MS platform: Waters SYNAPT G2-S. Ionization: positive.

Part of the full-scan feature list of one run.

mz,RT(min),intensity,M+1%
98.961,0.89,3.2e2,-
853.170,0.89,3.2e2,-
101.007,0.89,2.2e2,-
293.108,0.89,2.0e2,-
269.303,0.92,3.4e2,-
177.127,0.92,2.9e2,-
210.993,0.92,2.7e2,-
985.279,0.92,2.3e2,-
947.291,0.95,5.5e2,-
698.217,0.95,3.8e2,-
183.112,0.95,2.9e2,-
571.599,0.95,2.5e2,-
224.892,0.95,2.3e2,-
242.982,0.95,2.1e2,-
836.240,0.98,6.8e2,-
631.114,1.02,3.3e2,-
927.188,1.02,2.3e2,-
338.342,1.02,1.8e2,-
854.172,1.02,1.6e2,-
763.216,1.05,4.3e2,-
306.310,1.05,3.4e2,-
520.138,1.05,2.8e2,-
360.957,1.05,2.8e2,-
326.968,1.05,2.0e2,-
167.964,1.10,2.3e2,-
774.239,1.10,1.9e2,-
1076.229,1.10,1.7e2,-
357.068,1.14,4.5e2,-
731.131,1.14,3.2e2,-
948.286,1.14,2.8e2,-
440.213,1.14,2.3e2,-
774.231,1.14,2.2e2,-
1001.211,1.14,1.9e2,-
122.941,1.14,1.6e2,-
120.982,1.14,1.6e2,-
262.982,1.17,6.8e2,-
257.967,1.17,3.4e2,-
240.865,1.17,2.4e2,-
374.939,1.17,2.1e2,-
124.024,1.20,2.2e3,-
413.265,1.20,4.8e2,-
519.138,1.20,3.3e2,-
332.957,1.20,1.8e2,-
983.292,1.24,5.1e2,-
356.070,1.27,5.6e2,-
1129.335,1.27,3.2e2,-
126.998,1.27,3.2e2,-
394.438,1.27,2.3e2,-
322.989,1.27,1.9e2,-
928.191,1.27,1.9e2,-
528.510,1.27,1.8e2,-
521.136,1.27,1.6e2,-
707.131,1.32,3.4e2,-
342.015,1.32,3.4e2,-
281.097,1.32,2.7e2,-
240.232,1.32,2.4e2,-
615.181,1.32,2.1e2,-
929.191,1.32,1.9e2,-
159.010,1.32,1.9e2,-
1003.212,1.32,1.8e2,-
149.081,1.32,1.3e2,-
516.241,1.36,4.6e2,44
151.097,1.36,3.1e2,-
837.237,1.36,3.1e2,-
715.166,1.36,2.8e2,-
83.998,1.36,2.6e2,-
225.009,1.36,2.0e2,-
125.081,1.36,1.9e2,-
115.957,1.36,1.3e2,-
576.861,1.36,1.2e2,-
82.997,1.39,9.9e2,-
752.229,1.39,4.0e2,-
285.333,1.39,3.7e2,-
1059.301,1.39,3.1e2,-
349.182,1.39,3.0e2,-
170.096,1.39,2.8e2,-
242.985,1.39,2.5e2,-
927.190,1.39,2.3e2,-
338.341,1.39,1.8e2,-
1151.247,1.39,1.8e2,-
570.593,1.42,5.4e2,-
143.035,1.42,3.7e2,-
560.883,1.42,2.8e2,-
567.325,1.42,1.3e2,-
538.169,1.45,4.8e2,-
217.105,1.45,2.9e2,-
82.013,1.45,2.7e2,-
460.479,1.49,3.8e2,-
1133.325,1.49,2.7e2,-
333.045,1.49,1.7e2,-
538.157,1.54,5.9e2,-
215.256,1.54,3.4e2,-
114.892,1.54,3.2e2,-
948.286,1.54,2.6e2,69
163.969,1.57,3.8e2,-
430.091,1.57,3.8e2,-
177.127,1.57,3.4e2,-
911.261,1.57,2.8e2,-
416.036,1.57,2.8e2,-
286.310,1.57,2.7e2,-
159.006,1.57,2.2e2,-
333.030,1.57,2.1e2,-
204.124,1.57,2.1e2,-
282.851,1.61,2.3e2,-
141.051,1.61,2.0e2,-
104.992,1.64,5.7e2,-
1058.296,1.64,5.5e2,-
143.030,1.64,2.3e2,-
836.233,1.67,5.2e2,-
262.980,1.67,4.3e2,-
180.894,1.67,3.7e2,-
210.992,1.67,2.7e2,-
164.920,1.67,2.3e2,-
243.288,1.67,2.1e2,-
762.225,1.73,5.5e2,-
151.097,1.73,2.7e2,-
376.358,1.73,2.5e2,-
403.412,1.73,2.5e2,-
358.958,1.73,2.5e2,-
110.071,1.73,2.4e2,-
260.958,1.76,2.1e2,-
365.159,1.76,2.0e2,-
281.099,1.76,1.8e2,-
846.254,1.76,1.3e2,-
855.173,1.79,2.8e2,-
80.947,1.79,2.7e2,-
149.059,1.79,1.5e2,-
394.444,1.79,1.3e2,-
910.265,1.83,4.2e2,-
1059.287,1.83,3.8e2,-
306.309,1.83,3.7e2,-
259.938,1.83,3.6e2,-
517.245,1.83,2.7e2,-
364.319,1.83,2.3e2,-
1002.211,1.83,2.1e2,-
731.136,1.86,5.8e2,-
102.967,1.86,4.8e2,-
551.632,1.86,4.0e2,-
84.994,1.86,3.3e2,-
165.965,1.86,2.6e2,-
100.112,1.86,2.0e2,-
544.909,1.86,1.9e2,-
763.222,1.89,4.8e2,-
752.241,1.89,4.7e2,-
538.172,1.89,3.2e2,-
91.053,1.89,2.6e2,-
216.948,1.89,2.5e2,-
242.949,1.89,2.0e2,-
283.047,1.95,3.7e2,-
706.133,1.95,2.9e2,-
346.347,1.95,2.8e2,-
241.990,1.95,2.5e2,-
773.238,1.95,2.5e2,-
342.017,1.95,2.3e2,-
224.891,1.95,1.5e2,-
422.470,1.98,3.8e2,-
515.237,1.98,3.3e2,-
241.987,1.98,3.2e2,-
240.865,1.98,2.5e2,-
187.125,1.98,1.5e2,-
983.278,2.01,9.4e2,-
214.954,2.01,3.6e2,-
542.566,2.01,3.0e2,-
715.160,2.01,2.8e2,-
200.973,2.01,2.3e2,-
301.073,2.01,1.7e2,-
269.303,2.05,3.6e2,-
1058.312,2.05,2.9e2,-
732.141,2.05,2.6e2,-
344.983,2.05,2.1e2,-
981.281,2.08,1.9e3,-
1054.298,2.08,1.4e3,-
910.260,2.08,7.1e2,-
983.290,2.08,5.1e2,-
504.109,2.08,5.1e2,-
985.272,2.08,2.7e2,-
170.129,2.08,2.7e2,-
144.982,2.08,2.3e2,-
489.056,2.08,2.1e2,-
753.240,2.08,1.8e2,-
460.478,2.11,4.2e2,-
338.968,2.11,3.9e2,-
501.281,2.11,3.2e2,-
1132.327,2.11,3.0e2,-
261.129,2.11,2.6e2,-
874.273,2.11,2.5e2,-
186.993,2.11,2.1e2,-
101.007,2.11,1.4e2,-
706.135,2.16,3.4e2,-
372.311,2.16,2.8e2,-
400.984,2.16,1.8e2,-
332.306,2.20,5.7e2,-
376.355,2.20,3.2e2,-
164.919,2.20,2.2e2,-
159.007,2.20,2.1e2,-
136.922,2.20,1.5e2,-
505.104,2.23,3.8e2,-
693.172,2.23,2.3e2,-
344.280,2.23,1.9e2,-
522.597,2.23,1.8e2,-
779.154,2.26,4.0e2,-
270.102,2.26,3.2e2,-
694.184,2.26,2.5e2,-
763.211,2.26,2.1e2,-
853.165,2.26,1.9e2,-
688.200,2.30,7.0e2,-
911.258,2.30,4.9e2,-
306.309,2.30,4.0e2,-
171.148,2.30,3.6e2,-
240.864,2.30,2.7e2,-
365.104,2.30,2.6e2,-
200.970,2.30,2.3e2,-
774.234,2.30,2.3e2,-
283.049,2.30,2.2e2,-
191.142,2.30,2.0e2,-
1055.302,2.35,1.6e3,-
538.164,2.35,8.0e2,-
873.269,2.35,8.0e2,86
516.541,2.35,6.9e2,-
947.287,2.35,6.1e2,-
151.097,2.35,5.6e2,-
141.912,2.35,3.8e2,-
218.138,2.35,2.4e2,-
408.361,2.35,1.8e2,-
212.236,2.38,7.9e2,-
366.409,2.38,3.3e2,-
204.123,2.38,2.4e2,-
440.210,2.38,1.9e2,-
177.113,2.38,1.9e2,-
1129.329,2.42,1.0e3,101
335.341,2.42,5.1e2,-
149.022,2.42,3.6e2,-
698.220,2.42,3.3e2,-
374.380,2.42,3.2e2,-
831.688,2.42,2.3e2,-
240.867,2.42,2.1e2,-
360.956,2.45,2.0e2,-
417.038,2.48,2.0e2,-
706.128,2.48,1.5e2,-
688.200,2.51,6.9e2,38
326.967,2.51,1.8e2,-
488.520,2.51,1.5e2,-
281.844,2.51,1.5e2,-
333.010,2.57,2.1e2,-
1131.307,2.60,4.9e2,59
282.053,2.60,3.9e2,-
125.025,2.60,2.8e2,-
84.995,2.60,2.8e2,-
515.236,2.60,2.6e2,-
240.864,2.60,2.2e2,-
199.181,2.60,2.0e2,-
103.955,2.60,1.6e2,-
285.334,2.63,4.3e2,-
366.409,2.63,3.0e2,-
516.247,2.63,2.8e2,-
364.322,2.63,2.5e2,-
243.287,2.63,2.0e2,-
912.254,2.63,1.6e2,-
332.975,2.63,1.6e2,-
854.172,2.63,1.6e2,-
333.076,2.63,1.2e2,-
613.174,2.67,6.3e2,-
332.354,2.67,6.1e2,-
126.022,2.67,4.0e2,-
149.023,2.67,3.8e2,-
1130.339,2.67,2.7e2,-
305.156,2.67,2.2e2,-
429.241,2.67,2.1e2,-
928.193,2.67,1.5e2,-
836.239,2.70,6.5e2,41
210.992,2.70,2.7e2,-
1002.215,2.70,2.2e2,-
195.121,2.73,1.8e2,-
346.347,2.79,3.2e2,-
779.162,2.79,2.7e2,-
910.245,2.79,2.6e2,-
177.126,2.79,2.5e2,-
515.241,2.79,2.4e2,-
126.998,2.79,1.8e2,-
1131.322,2.82,6.3e2,-
538.157,2.82,3.9e2,-
752.245,2.82,3.9e2,-
1059.301,2.82,3.4e2,-
164.127,2.82,1.9e2,-
1128.320,2.85,7.8e2,-
571.604,2.85,3.1e2,-
136.921,2.85,1.7e2,-
327.384,2.85,1.6e2,-
207.032,2.88,4.0e2,-
332.304,2.88,2.9e2,-
261.130,2.88,2.9e2,-
949.286,2.88,2.3e2,-
242.950,2.88,1.6e2,-
269.300,2.88,1.3e2,-
693.181,2.92,6.1e2,-
460.481,2.92,3.9e2,-
707.130,2.92,2.8e2,-
837.231,2.92,2.2e2,-
338.340,2.95,2.5e2,-
1133.310,2.95,2.3e2,-
753.240,2.95,1.8e2,-
332.453,2.95,1.2e2,-
710.213,3.00,5.3e2,-
403.413,3.00,2.5e2,-
546.401,3.00,2.4e2,-
873.278,3.00,2.3e2,-
700.219,3.00,1.8e2,-
332.298,3.04,2.9e2,-
240.231,3.04,2.6e2,-
128.118,3.04,2.0e2,-
984.279,3.07,5.8e2,-
144.927,3.07,3.6e2,-
259.283,3.07,2.4e2,-
910.236,3.07,2.0e2,-
231.250,3.07,1.7e2,-
91.053,3.10,2.6e2,-
256.263,3.10,2.2e2,-
253.143,3.10,1.8e2,-
196.867,3.13,5.0e2,-
516.240,3.13,3.3e2,-
763.221,3.13,3.2e2,-
875.265,3.13,3.0e2,-
376.359,3.13,3.0e2,-
344.279,3.13,2.7e2,-
366.407,3.13,2.3e2,-
125.025,3.13,2.2e2,-
537.167,3.19,9.9e2,-
260.185,3.19,4.3e2,-
305.158,3.19,3.0e2,-
151.098,3.19,2.4e2,-
332.698,3.19,1.1e2,-
688.206,3.22,5.0e2,-
416.035,3.22,2.8e2,-
911.262,3.22,2.4e2,74
732.139,3.22,2.3e2,-
699.220,3.22,2.0e2,-
516.545,3.25,4.8e2,-
170.096,3.25,2.2e2,-
694.182,3.25,1.8e2,-
550.630,3.29,5.3e2,-
415.036,3.29,3.9e2,-
711.206,3.29,3.0e2,-
103.954,3.29,1.5e2,-
929.189,3.32,2.3e2,-
281.101,3.32,2.1e2,-
284.294,3.32,1.6e2,-
1131.329,3.35,4.7e2,-
221.083,3.35,3.0e2,-
170.128,3.35,2.7e2,-
217.105,3.41,3.3e2,-
375.214,3.41,2.8e2,-
711.200,3.41,1.8e2,-
628.387,3.44,1.9e2,-
342.018,3.44,1.8e2,-
1056.307,3.47,9.6e2,-
1058.305,3.47,5.2e2,-
269.303,3.47,3.5e2,-
1133.320,3.47,2.5e2,-
1129.330,3.50,6.9e2,81
270.316,3.50,2.1e2,-
1023.315,3.50,2.0e2,-
219.173,3.50,1.8e2,-
363.372,3.50,1.2e2,-
488.510,3.54,3.8e2,-
365.107,3.54,2.6e2,-
151.096,3.54,2.1e2,-
409.278,3.54,2.1e2,-
874.274,3.54,1.9e2,-
389.396,3.54,1.6e2,-
721.507,3.54,1.4e2,-
366.409,3.57,2.7e2,-
332.983,3.57,2.3e2,-
126.021,3.57,2.1e2,-
927.189,3.57,1.9e2,75
269.300,3.57,1.6e2,-
985.276,3.62,2.6e2,-
650.396,3.62,2.3e2,-
947.292,3.62,2.3e2,-
515.236,3.62,2.1e2,-
772.241,3.62,1.6e2,-
139.914,3.65,3.0e2,-
408.362,3.65,1.5e2,-
837.229,3.65,1.3e2,-
179.034,3.69,3.4e2,-
528.509,3.69,2.6e2,-
349.182,3.69,1.7e2,-
285.336,3.72,3.6e2,-
845.702,3.72,1.7e2,-
761.221,3.78,1.4e3,-
909.247,3.78,4.7e2,-
183.112,3.78,2.6e2,-
753.243,3.78,2.0e2,-
272.257,3.78,1.7e2,-
530.526,3.78,1.4e2,-
550.628,3.84,9.1e2,-
710.207,3.84,7.5e2,-
415.035,3.84,3.4e2,-
1002.206,3.84,2.6e2,-
983.280,3.87,8.7e2,-
195.124,3.87,2.1e2,-
